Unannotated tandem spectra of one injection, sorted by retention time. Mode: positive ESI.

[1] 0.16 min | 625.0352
strong (>30%): 622.0278 623.0305
medium (5-30%): 477.9878 540.0047 541.0075 558.0142

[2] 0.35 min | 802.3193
strong (>30%): 118.0865 268.9455
medium (5-30%): 119.0908 269.9496 270.9448 460.1992

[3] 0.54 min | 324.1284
strong (>30%): 86.0980 132.1018
medium (5-30%): 133.1041

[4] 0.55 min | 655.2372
strong (>30%): 132.1017
medium (5-30%): 86.0978 133.1044 158.0940 331.1219 332.1258
weak (<5%): 142.0355 157.1023 173.0600 242.1193 258.1089 268.9441 314.1030 347.0691 347.1164 349.1227

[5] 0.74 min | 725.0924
strong (>30%): 104.0715 622.0288
medium (5-30%): 87.0459 152.0567 623.0284

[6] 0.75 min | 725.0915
strong (>30%): 104.0718 622.0289
medium (5-30%): 86.0595 87.0453 623.0276 624.0370
weak (<5%): 540.0008

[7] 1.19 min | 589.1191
strong (>30%): 270.0770 322.0251 364.1135 378.0970 426.1169 427.1200
medium (5-30%): 85.0286 147.0746 178.9706 196.0055 197.0557 249.9990 252.0642 257.0483 258.0718 261.9985 263.0717 268.1002 269.0683 271.0614 274.0727 281.0732 281.0979 300.0772 307.0561 335.0769 340.0346 353.1388 373.0728 377.0953 382.1235 391.0816 396.1052 397.1112 410.0903 457.0684

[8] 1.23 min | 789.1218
strong (>30%): 151.0751 622.0283
medium (5-30%): 152.0802 168.1020 623.0292

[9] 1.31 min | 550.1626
strong (>30%): 176.0152 220.0067 222.0218 238.0162 339.0775 385.0832 386.0844
medium (5-30%): 108.0561 118.0664 120.0494 120.0805 149.0032 166.0851 175.9798 177.0144 178.0212 192.0088 204.0086 209.9820 219.0113 221.0042 223.0183 239.0185 251.0516 255.0070 294.0253 295.1036 321.0653 322.0587 323.0800 340.0812 367.0732 368.0781 383.0940 385.1602 387.0875

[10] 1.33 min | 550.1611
strong (>30%): 176.0143 222.0202 339.0785 367.0725 385.0823
medium (5-30%): 120.0804 121.0842 147.0769 152.0557 165.9706 166.0859 169.0131 175.0133 177.9187 178.0125 178.9998 188.0674 189.9878 192.0092 204.0147 205.0754 219.0104 220.0052 224.0307 238.0162 239.0124 255.0031 323.0774 340.0929 341.0805 350.0563 368.0726 385.3053 386.0859 387.0854 389.0769

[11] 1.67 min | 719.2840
strong (>30%): 227.1012 359.1545 719.2808
medium (5-30%): 97.0323 111.0466 121.0273 145.0625 167.0733 189.0889 199.1054 217.0847 219.0942 226.0815 228.1019 244.0883 262.1026 274.0992 341.1477 342.1345 343.1280 343.1601 344.1452 361.1361 362.1604 364.0510 371.1684 412.1692 446.1844 504.2054 551.2200 569.2379 572.2816 619.9739 622.0335 701.2733 702.2504

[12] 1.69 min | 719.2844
strong (>30%): 227.1009 359.1546
medium (5-30%): 121.0262 133.0568 157.0961 167.0764 189.0835 199.1065 217.0798 224.0962 228.1037 238.0740 244.0920 258.0368 262.1036 274.1078 286.1350 292.0851 296.1166 307.0945 314.1395 333.1335 334.1517 341.1426 342.1367 360.1589 361.1279 369.0875 446.1931 485.1992 569.2170 587.2313 588.2299 666.2451 702.2418 719.2856

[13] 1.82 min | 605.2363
strong (>30%): 245.1127
medium (5-30%): 105.0636 143.0371 157.0997 160.0567 169.0570 171.0770 185.0759 189.0855 197.0626 217.0835 219.0088 219.0294 224.0188 224.1051 231.0428 246.1134 252.9960 256.0921 274.1002 275.0565 275.1006 286.1349 287.1347 301.1251 315.1340 316.1239 332.1429 333.1470 344.1110 357.0588 361.1258 371.1819 396.0657 491.2131 550.6990

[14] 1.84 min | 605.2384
strong (>30%): 217.0807 245.1105
medium (5-30%): 102.0710 137.0724 147.0818 154.0493 171.0354 185.0921 186.0862 186.1106 189.0874 190.0896 214.0846 226.9688 227.1041 241.0769 246.1162 274.0529 274.1032 280.0930 289.0348 295.1070 305.2589 313.0760 340.8325 343.1270 344.1184 348.1283 350.0229 351.1472 358.1681 361.1362 366.1406 466.0548 544.8171 587.2161

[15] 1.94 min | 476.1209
strong (>30%): 163.0377
medium (5-30%): 111.0466 135.0422 139.0395 145.0283 164.0430 313.0997 337.0874
weak (<5%): 122.0272 129.0586 136.0455 146.0300 152.0618 229.1291

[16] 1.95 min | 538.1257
strong (>30%): 231.0434 233.0562 289.0273 306.0547 334.0482
medium (5-30%): 101.0331 130.0510 131.9930 133.0037 138.0519 153.0742 159.9852 171.0302 177.0451 184.0592 199.0643 216.0341 219.0089 232.0515 235.0186 247.0260 260.0586 265.0312 271.0134 273.0162 290.0304 307.0602 308.0530 335.0537 340.0622 370.0049 381.0783 382.0831 410.0824 475.0986 538.1278

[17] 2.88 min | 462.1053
strong (>30%): 163.0385 270.0402
medium (5-30%): 84.0816 97.0266 105.9951 110.0284 111.0467 127.0839 135.0424 149.0249 162.0275 164.0670 165.0533 169.9710 182.9641 184.9903 201.0015 206.0775 208.9750 216.0238 226.9959 228.0339 228.9744 229.0278 232.9449 234.9765 245.0862 289.9247 292.9083 323.1190 333.1133 335.1705 357.2248 364.6510 403.9398 444.0970

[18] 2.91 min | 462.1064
strong (>30%): 110.0268 163.0392 165.0532 228.0314
medium (5-30%): 122.0599 130.0598 139.0372 140.9947 159.1400 162.0635 162.8663 164.0456 164.0672 166.0434 166.0722 168.9770 174.0520 182.0280 183.0420 184.9910 187.1130 189.0558 210.0230 230.0268 232.0413 236.9831 253.0225 254.0156 270.0405 293.0647 322.0118 339.2084 391.2294 411.8344 419.7852 444.0942

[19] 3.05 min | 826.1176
strong (>30%): 188.0703 622.0283
medium (5-30%): 189.0737 205.0968 623.0302

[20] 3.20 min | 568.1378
strong (>30%): 177.0318 231.0426
medium (5-30%): 96.0829 112.0432 113.0313 130.0481 131.0335 140.0158 142.0296 146.0612 150.0434 159.0225 170.0246 174.0049 178.0410 181.0668 187.0477 188.0703 213.0735 215.0438 217.0478 221.0795 232.0403 235.0180 243.0423 245.0616 261.0549 265.0348 271.0158 288.0654 306.0726 346.0504 421.0853 422.0765 423.0874 550.1206

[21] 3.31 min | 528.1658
strong (>30%): 146.0608 188.0696
medium (5-30%): 112.0513 127.0548 132.0819 138.0543 143.0753 144.0783 147.0572 152.0619 159.0889 171.0693 182.9587 189.0765 189.1257 193.0395 205.0642 205.0945 206.0934 223.9625 230.1251 245.1112 252.1052 260.1622 262.0192 272.0030 276.0746 288.9775 289.0553 294.0459 300.0050 301.9747 325.0841 335.0394 380.9740 390.0938

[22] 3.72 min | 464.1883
strong (>30%): 126.0633 132.0453 258.0865 275.1097 405.1400 422.1701 464.1901
medium (5-30%): 97.0347 104.0472 113.0496 115.0399 116.0423 120.0448 150.0490 151.0593 156.0745 163.0382 168.0874 174.1413 188.0909 197.0912 197.1275 201.0829 201.1104 215.1385 216.0823 229.1592 259.0898 300.1059 301.1147 317.1371 318.1252 319.1152 406.1259 412.2302 423.1679

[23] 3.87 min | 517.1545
strong (>30%): 144.0804 163.0384
medium (5-30%): 135.0432 145.0270 145.0818 164.0428 217.0970 218.1002

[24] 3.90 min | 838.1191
strong (>30%): 217.0966 622.0274
medium (5-30%): 144.0806 218.0978 623.0312
weak (<5%): 539.9979

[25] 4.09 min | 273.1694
strong (>30%): 123.0439
medium (5-30%): 92.9169 98.0870 108.9613 112.1147 119.1015 124.0480 126.1272 126.1621 129.1368 134.9623 137.0670 142.0838 143.0822 143.9686 149.9468 154.0174 156.9653 157.1048 164.0728 165.0558 178.0576 182.0267 184.1251 193.0036 197.1693 208.0476 214.0964 219.1069 222.1116 226.0545 227.0627 236.1255 237.1240 247.0448 265.0986

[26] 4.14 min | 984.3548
strong (>30%): 142.0843 160.0971 177.0539 322.1445
medium (5-30%): 98.0595 125.0550 144.1905 146.0348 147.0819 162.1009 177.1268 178.0590 199.1144 238.1662 304.1415 306.1317 321.0966 336.2342 339.1024 340.1093 392.0992 465.1499 474.2132 483.1364 487.0376 501.1551 503.1126 580.1534 580.1860 603.3682 617.1507 628.1851 639.2771 660.1777 783.6324 984.3589

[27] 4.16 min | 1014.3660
strong (>30%): 142.0863 160.0963 207.0649 1014.3625
medium (5-30%): 125.0620 161.1019 175.0392 208.0667 209.0701 274.0769 286.1261 304.1398 322.1488 323.1525 351.1046 369.1191 370.1187 531.1676
weak (<5%): 83.0529 107.0499 121.0297 143.0891 207.1163 484.2071 532.1750 537.0591 649.5387 853.3085

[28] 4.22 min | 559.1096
strong (>30%): 163.0382
medium (5-30%): 117.0299 135.0417 145.0279 164.0432 188.0687 234.9680 276.9769 311.0052 330.9885 378.9907 391.0097 407.0257 409.0193 410.0287 411.0208 421.0531 427.0313
weak (<5%): 165.0354 165.1708 215.1449 226.1578 248.9469 249.9440 252.9798 291.0327 300.9976 314.9824 332.9843 350.9984 369.0150

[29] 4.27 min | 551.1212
strong (>30%): 163.0381
medium (5-30%): 117.0310 135.0433 145.0276 164.0432 169.1334 185.0126 197.1304 201.1266 231.0264 237.0110 273.0280 393.0440 425.2367 429.0669
weak (<5%): 85.0525 165.0456 169.0973 218.9946 249.0274 255.0129 259.0891 276.1531 282.1098 297.1978 365.2179 375.2200 394.0542 411.0573 412.0599

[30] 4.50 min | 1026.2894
strong (>30%): 121.0278 147.0442 258.0417 293.1013 413.1207
medium (5-30%): 122.0316 139.0367 148.0456 169.0513 197.0647 213.0905 214.0543 217.0489 232.0659 249.0765 257.0735 259.0472 265.0703 266.0611 271.0591 275.0887 283.0816 289.0681 290.0778 294.1017 295.1069 299.0781 331.0774 396.1097 414.1227 415.1223 420.0943 554.1341 575.1650 579.1685 1026.2897

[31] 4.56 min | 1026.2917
strong (>30%): 121.0290 147.0433 293.0985 413.1182
medium (5-30%): 85.0342 111.0448 127.0458 139.0406 141.0987 148.0488 149.0683 162.0236 169.0461 172.0798 186.0918 213.0970 214.0465 231.0984 232.0630 239.0692 249.0782 258.0422 271.0617 275.0847 283.0686 284.0834 289.0692 294.1049 308.0899 414.1212 420.0975 433.1187 557.2139 578.2884 719.1954 940.3160

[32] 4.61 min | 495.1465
strong (>30%): 495.1471
medium (5-30%): 82.0682 84.0470 84.0834 86.0982 98.9791 110.0714 119.0520 120.0799 129.0686 136.0763 147.0455 148.0458 158.9937 167.0020 171.0615 185.0119 203.0235 203.0571 222.1176 227.0240 231.0426 234.1207 255.0546 265.0565 293.0985 331.0872 392.0676 427.0822 435.1176
weak (<5%): 91.0576 129.1023 166.0690 240.1525 276.1075 368.2172

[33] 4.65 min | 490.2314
strong (>30%): 147.0436 293.1014
medium (5-30%): 107.0468 111.0444 119.0497 130.0483 148.0470 170.0457 187.0716 204.0983 222.1124 223.1143 236.1322 294.0988 488.2755
weak (<5%): 86.0962 124.0400 146.0594 147.0743 167.0839 169.0591 179.0718 203.0202 250.1438 257.0867 321.0670 432.7572

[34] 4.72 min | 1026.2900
strong (>30%): 121.0279 147.0435 258.0429 293.1013 413.1234
medium (5-30%): 83.0552 111.0469 119.0453 148.0480 169.0480 170.0463 175.0341 185.0987 187.0716 189.0507 213.0892 218.0479 232.0615 254.1076 257.0773 258.0780 261.0721 267.0781 271.0604 275.0915 276.0949 283.0779 284.0797 289.0719 294.1044 295.1022 323.1143 413.2077 420.0915 433.1051 525.1539

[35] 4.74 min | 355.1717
strong (>30%): 163.0390 355.1730
medium (5-30%): 89.0407 90.1246 95.0604 95.0914 103.0577 112.1157 113.0729 117.0306 120.0784 121.1105 123.0460 124.0493 124.9945 135.0442 137.0609 145.0279 146.0237 146.9758 164.0385 165.0594 172.1293 173.0070 177.0536 181.0608 185.0408 190.1030 197.1285 203.0787 217.0712 227.0497 245.0518 251.0971 269.1639 293.0136

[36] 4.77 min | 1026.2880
strong (>30%): 121.0278 147.0436 258.0411 293.1000
medium (5-30%): 107.0483 111.0450 119.0497 122.0319 139.0384 147.0811 148.0479 165.0511 169.0479 213.0895 214.0523 231.0624 231.0992 243.0687 249.0731 257.0774 259.0459 265.0704 267.0832 271.0601 275.0892 277.0680 283.0796 289.0687 294.1046 299.0739 392.0771 413.1211 414.1209 420.0946 434.1082 576.1954

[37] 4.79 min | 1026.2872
strong (>30%): 121.0288 147.0449 258.0431 293.1010 413.1188
medium (5-30%): 111.0416 122.0297 148.0461 151.0407 169.0470 187.0768 189.0564 213.0903 223.0568 231.0622 231.1003 241.0488 257.0811 259.0518 260.0342 265.0738 271.0580 275.0911 283.0817 284.0798 287.0535 289.0731 291.0903 294.1006 299.0704 414.1237 420.0927 455.1530 572.1337 595.1889 1026.2898

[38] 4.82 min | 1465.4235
strong (>30%): 271.0591 287.0559 541.1120 703.1609 1011.2797 1157.3102 1465.4229
medium (5-30%): 147.0429 293.0992 433.1086 434.1167 449.1087 542.1163 579.1709 687.1619 704.1694 705.1696 708.1671 779.2083 849.2215 850.2167 865.2144 866.2224 995.2558 996.2634 1012.2811 1013.2932 1027.2894 1158.3179 1159.3107 1173.3354 1174.3323 1175.3356 1303.3710 1304.3511 1304.3971

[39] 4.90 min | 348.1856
strong (>30%): 123.0441 222.1115
medium (5-30%): 124.0462 137.0588 165.0552 223.1151 293.1849 294.1891
weak (<5%): 112.1119

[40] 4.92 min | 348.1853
strong (>30%): 123.0441 222.1117
medium (5-30%): 79.0601 95.0481 102.1172 110.0712 112.1139 120.0858 123.0706 124.0474 129.1391 136.0753 137.0591 164.0730 165.0542 177.0528 223.1147 272.1327 293.1869
weak (<5%): 105.0372 114.1204 166.0571 168.1536 236.1255 251.1419

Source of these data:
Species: Solanum tuberosum
Mass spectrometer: maXis Impact
Study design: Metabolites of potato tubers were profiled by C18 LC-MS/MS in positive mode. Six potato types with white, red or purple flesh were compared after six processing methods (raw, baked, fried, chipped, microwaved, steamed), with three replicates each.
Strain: All Red
Flesh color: Red
Treatment: raw (unprocessed)
Method: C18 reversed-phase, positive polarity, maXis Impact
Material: potato tuber
Project: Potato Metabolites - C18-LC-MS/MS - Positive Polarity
